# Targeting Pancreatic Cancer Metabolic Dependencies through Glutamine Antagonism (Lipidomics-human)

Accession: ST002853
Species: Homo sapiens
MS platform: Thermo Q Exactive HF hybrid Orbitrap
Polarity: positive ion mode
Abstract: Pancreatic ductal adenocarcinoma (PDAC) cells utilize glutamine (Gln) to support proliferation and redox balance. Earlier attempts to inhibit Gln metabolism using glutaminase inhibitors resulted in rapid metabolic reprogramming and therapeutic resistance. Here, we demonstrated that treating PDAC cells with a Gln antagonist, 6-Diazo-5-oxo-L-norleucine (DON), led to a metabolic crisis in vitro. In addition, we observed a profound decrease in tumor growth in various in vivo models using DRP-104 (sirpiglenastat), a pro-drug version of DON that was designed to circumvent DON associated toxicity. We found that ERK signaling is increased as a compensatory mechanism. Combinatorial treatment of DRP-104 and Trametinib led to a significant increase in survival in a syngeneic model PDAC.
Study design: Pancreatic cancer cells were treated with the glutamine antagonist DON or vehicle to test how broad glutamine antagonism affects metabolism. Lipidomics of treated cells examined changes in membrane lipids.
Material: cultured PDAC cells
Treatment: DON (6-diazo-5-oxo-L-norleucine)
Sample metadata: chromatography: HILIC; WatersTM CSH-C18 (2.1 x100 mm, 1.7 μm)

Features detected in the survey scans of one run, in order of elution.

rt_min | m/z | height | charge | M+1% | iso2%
0.14 | 121.514 | 5.9e4 | - | - | -
0.14 | 69.046 | 5.9e4 | - | - | -
0.14 | 77.743 | 4.8e4 | - | - | -
0.14 | 121.492 | 4.0e4 | - | - | -
0.14 | 121.447 | 3.2e4 | - | - | -
0.14 | 77.766 | 3.0e4 | - | - | -
0.14 | 485.972 | 3.0e4 | - | - | -
0.14 | 121.536 | 2.9e4 | - | - | -
0.16 | 136.048 | 1.3e5 | - | - | -
0.16 | 110.060 | 8.2e4 | - | - | -
0.16 | 70.066 | 6.6e4 | - | - | -
0.16 | 120.081 | 5.1e4 | - | - | -
0.16 | 115.064 | 4.5e4 | - | - | -
0.16 | 221.074 | 3.6e4 | - | - | -
0.16 | 282.191 | 3.2e4 | - | - | -
0.16 | 610.183 | 3.0e4 | - | - | -
0.16 | 122.072 | 2.9e4 | - | - | -
0.16 | 89.080 | 2.4e4 | - | - | -
0.19 | 125.082 | 1.0e5 | - | - | -
0.19 | 74.061 | 4.7e4 | - | - | -
0.19 | 168.946 | 3.5e4 | - | - | -
0.19 | 133.086 | 3.3e4 | - | - | -
0.19 | 121.469 | 2.9e4 | - | - | -
0.19 | 77.777 | 2.2e4 | - | - | -
0.22 | 100.076 | 1.6e5 | - | - | -
0.22 | 136.022 | 6.8e4 | - | - | -
0.22 | 112.062 | 3.5e4 | - | - | -
0.22 | 165.112 | 3.3e4 | - | - | -
0.22 | 168.123 | 2.9e4 | - | - | -
0.22 | 77.767 | 2.2e4 | - | - | -
0.24 | 167.013 | 1.7e5 | - | - | -
0.24 | 382.316 | 1.7e5 | - | - | -
0.24 | 163.133 | 1.7e5 | - | - | -
0.24 | 359.240 | 1.3e5 | - | - | -
0.24 | 102.092 | 1.2e5 | - | - | -
0.24 | 111.056 | 9.5e4 | - | - | -
0.24 | 186.185 | 6.3e4 | - | - | -
0.24 | 347.242 | 3.9e4 | - | - | -
0.24 | 170.097 | 3.9e4 | - | - | -
0.24 | 107.071 | 3.8e4 | - | - | -
0.24 | 364.269 | 3.5e4 | - | - | -
0.24 | 213.160 | 3.0e4 | - | - | -
0.24 | 97.040 | 2.5e4 | - | - | -
0.24 | 208.040 | 2.5e4 | - | - | -
0.24 | 121.514 | 2.4e4 | - | - | -
0.24 | 140.144 | 2.3e4 | - | - | -
0.27 | 123.056 | 1.5e5 | - | - | -
0.27 | 86.061 | 9.5e4 | - | - | -
0.27 | 121.470 | 3.0e4 | - | - | -
0.27 | 145.013 | 2.3e4 | - | - | -
0.29 | 89.060 | 5.1e4 | - | - | -
0.29 | 135.102 | 4.3e4 | - | - | -
0.33 | 115.095 | 4.4e4 | - | - | -
0.36 | 155.070 | 2.3e4 | - | - | -
0.40 | 234.918 | 5.4e4 | - | - | -
0.40 | 274.910 | 2.7e4 | - | - | -
0.42 | 217.107 | 7.5e4 | - | - | -
0.42 | 121.514 | 2.3e4 | - | - | -
0.45 | 144.928 | 1.3e5 | - | - | -
0.45 | 136.950 | 2.8e4 | - | - | -
0.47 | 121.512 | 2.6e4 | - | - | -
0.47 | 268.893 | 2.5e4 | - | - | -
0.58 | 121.469 | 2.6e4 | - | - | -
0.67 | 127.073 | 5.5e4 | - | - | -
0.69 | 112.051 | 1.2e5 | - | - | -
0.69 | 202.922 | 7.4e4 | - | - | -
0.69 | 190.051 | 3.3e4 | - | - | -
0.69 | 145.013 | 3.0e4 | - | - | -
0.69 | 177.112 | 2.5e4 | - | - | -
0.74 | 77.766 | 2.2e4 | - | - | -
0.78 | 121.470 | 2.5e4 | - | - | -
0.87 | 121.513 | 2.4e4 | - | - | -
0.90 | 144.951 | 3.1e4 | - | - | -
0.90 | 212.041 | 2.8e4 | - | - | -
0.96 | 166.098 | 9.2e4 | - | - | -
0.96 | 206.025 | 2.8e4 | - | - | -
0.99 | 182.085 | 2.4e4 | - | - | -
1.03 | 121.470 | 2.4e4 | - | - | -
1.05 | 137.082 | 2.9e4 | - | - | -
1.05 | 149.082 | 2.3e4 | - | - | -
1.14 | 98.072 | 1.7e5 | - | - | -
1.14 | 112.087 | 6.9e4 | - | - | -
1.14 | 73.077 | 5.6e4 | - | - | -
1.14 | 101.072 | 5.4e4 | - | - | -
1.14 | 84.056 | 3.4e4 | - | - | -
1.14 | 128.082 | 2.8e4 | - | - | -
1.17 | 145.014 | 3.5e4 | - | - | -
1.17 | 96.958 | 3.0e4 | - | - | -
1.19 | 162.929 | 6.4e4 | - | - | -
1.19 | 226.180 | 3.3e4 | - | - | -
1.19 | 166.975 | 2.3e4 | - | - | -
1.21 | 121.467 | 2.7e4 | - | - | -
1.30 | 261.121 | 4.8e4 | - | - | -
1.30 | 126.066 | 3.4e4 | - | - | -
1.30 | 121.467 | 2.5e4 | - | - | -
1.32 | 121.512 | 2.6e4 | - | - | -
1.35 | 171.138 | 2.7e4 | - | - | -
1.46 | 144.952 | 2.7e4 | - | - | -
1.46 | 212.041 | 2.7e4 | - | - | -
1.50 | 121.467 | 2.3e4 | - | - | -
1.55 | 155.154 | 1.3e5 | - | - | -
1.55 | 125.108 | 9.7e4 | - | - | -
1.55 | 197.060 | 9.1e4 | 1 | 14 | -
1.55 | 99.092 | 8.6e4 | - | - | -
1.55 | 139.123 | 6.0e4 | - | - | -
1.55 | 207.124 | 3.8e4 | - | - | -
1.55 | 121.512 | 2.6e4 | - | - | -
1.62 | 145.015 | 2.8e4 | - | - | -
1.67 | 145.986 | 1.1e5 | - | - | -
1.67 | 77.765 | 2.2e4 | - | - | -
1.69 | 121.465 | 2.7e4 | - | - | -
1.69 | 121.509 | 2.5e4 | - | - | -
1.73 | 121.468 | 2.4e4 | - | - | -
1.80 | 103.956 | 8.1e4 | - | - | -
1.80 | 158.154 | 6.7e4 | - | - | -
1.83 | 85.077 | 8.9e4 | - | - | -
1.83 | 87.092 | 3.5e4 | - | - | -
1.83 | 212.033 | 3.5e4 | - | - | -
1.85 | 144.950 | 3.3e4 | - | - | -
1.94 | 212.041 | 2.8e4 | - | - | -
1.96 | 121.465 | 2.5e4 | - | - | -
1.98 | 144.951 | 3.8e4 | - | - | -
2.03 | 121.466 | 2.3e4 | - | - | -
2.07 | 164.982 | 1.0e5 | 1 | 13 | 65
2.07 | 129.139 | 4.7e4 | - | - | -
2.09 | 235.913 | 9.0e4 | - | - | -
2.09 | 81.045 | 8.9e4 | - | - | -
2.09 | 121.958 | 6.8e4 | - | - | -
2.09 | 215.223 | 4.5e4 | - | - | -
2.09 | 375.214 | 2.7e4 | - | - | -
2.12 | 233.915 | 1.1e5 | - | - | -
2.12 | 165.114 | 4.7e4 | - | - | -
2.12 | 105.954 | 3.8e4 | - | - | -
2.12 | 145.014 | 3.5e4 | - | - | -
2.12 | 123.955 | 3.5e4 | - | - | -
2.14 | 97.992 | 1.9e5 | - | - | -
2.14 | 121.468 | 2.6e4 | - | - | -
2.16 | 112.112 | 3.1e4 | - | - | -
2.23 | 250.051 | 1.6e5 | - | - | -
2.23 | 193.095 | 5.6e4 | - | - | -
2.23 | 284.197 | 3.0e4 | - | - | -
2.25 | 172.116 | 5.3e4 | - | - | -
2.25 | 93.041 | 2.3e4 | - | - | -
2.28 | 194.085 | 1.2e5 | - | - | -
2.28 | 193.134 | 3.6e4 | - | - | -
2.28 | 313.175 | 3.0e4 | - | - | -
2.30 | 212.151 | 6.0e4 | - | - | -
2.32 | 792.572 | 3.5e4 | - | - | -
2.34 | 627.534 | 1.8e5 | 1 | 44 | -
2.34 | 605.550 | 1.7e5 | 1 | 46 | -
2.34 | 584.524 | 1.0e5 | 1 | 50 | -
2.34 | 121.509 | 6.5e4 | - | - | -
2.34 | 337.273 | 5.9e4 | - | - | -
2.34 | 629.551 | 3.9e4 | - | - | -
2.34 | 775.547 | 3.5e4 | - | - | -
2.37 | 575.503 | 1.5e5 | - | - | -
2.37 | 369.352 | 1.1e5 | - | - | -
2.37 | 610.540 | 9.6e4 | 1 | 48 | -
2.37 | 285.242 | 9.1e4 | - | - | -
2.37 | 648.628 | 8.2e4 | - | - | -
2.37 | 638.571 | 7.9e4 | 1 | 48 | -
2.37 | 904.589 | 7.3e4 | - | - | -
2.37 | 336.260 | 6.0e4 | - | - | -
2.37 | 790.557 | 5.7e4 | 1 | 45 | -
2.37 | 902.574 | 5.2e4 | - | - | -
2.37 | 540.536 | 5.0e4 | - | - | -
2.37 | 412.305 | 4.9e4 | - | - | -
2.37 | 344.228 | 3.9e4 | - | - | -
2.40 | 540.425 | 1.2e5 | - | - | -
2.40 | 612.556 | 1.1e5 | 1 | 57 | -
2.40 | 376.313 | 1.1e5 | 2 | 43 | -
2.40 | 762.527 | 9.0e4 | 1 | 57 | -
2.40 | 638.336 | 8.9e4 | - | - | -
2.40 | 594.581 | 8.5e4 | - | - | -
2.40 | 788.543 | 7.2e4 | 1 | 32 | -
2.40 | 568.457 | 7.2e4 | - | - | -
2.42 | 680.479 | 2.0e5 | 1 | 53 | -
2.42 | 294.861 | 1.6e5 | - | - | -
2.42 | 637.304 | 1.6e5 | - | - | -
2.42 | 355.226 | 1.5e5 | - | - | -
2.42 | 504.323 | 1.3e5 | - | - | -
2.42 | 510.488 | 1.2e5 | - | - | -
2.42 | 77.763 | 1.2e5 | - | - | -
2.42 | 820.621 | 9.5e4 | - | - | -
2.42 | 836.616 | 9.3e4 | - | - | -
2.42 | 625.518 | 9.1e4 | - | - | -
2.42 | 621.310 | 8.8e4 | - | - | -
2.42 | 536.503 | 8.6e4 | - | - | -
2.42 | 549.487 | 8.5e4 | - | - | -
2.42 | 880.589 | 8.3e4 | 1 | 67 | -
2.42 | 646.612 | 8.2e4 | 1 | 53 | -
2.42 | 767.541 | 7.8e4 | - | - | -
2.42 | 290.189 | 7.6e4 | 3 | 66 | -
2.42 | 802.666 | 6.5e4 | - | - | -
2.42 | 700.571 | 5.8e4 | - | - | -
2.42 | 852.558 | 5.0e4 | - | - | -
2.42 | 628.193 | 4.8e4 | - | - | -
2.42 | 503.886 | 3.7e4 | - | - | -
2.46 | 489.227 | 1.9e5 | 1 | 45 | -
2.46 | 783.571 | 1.6e5 | - | - | -
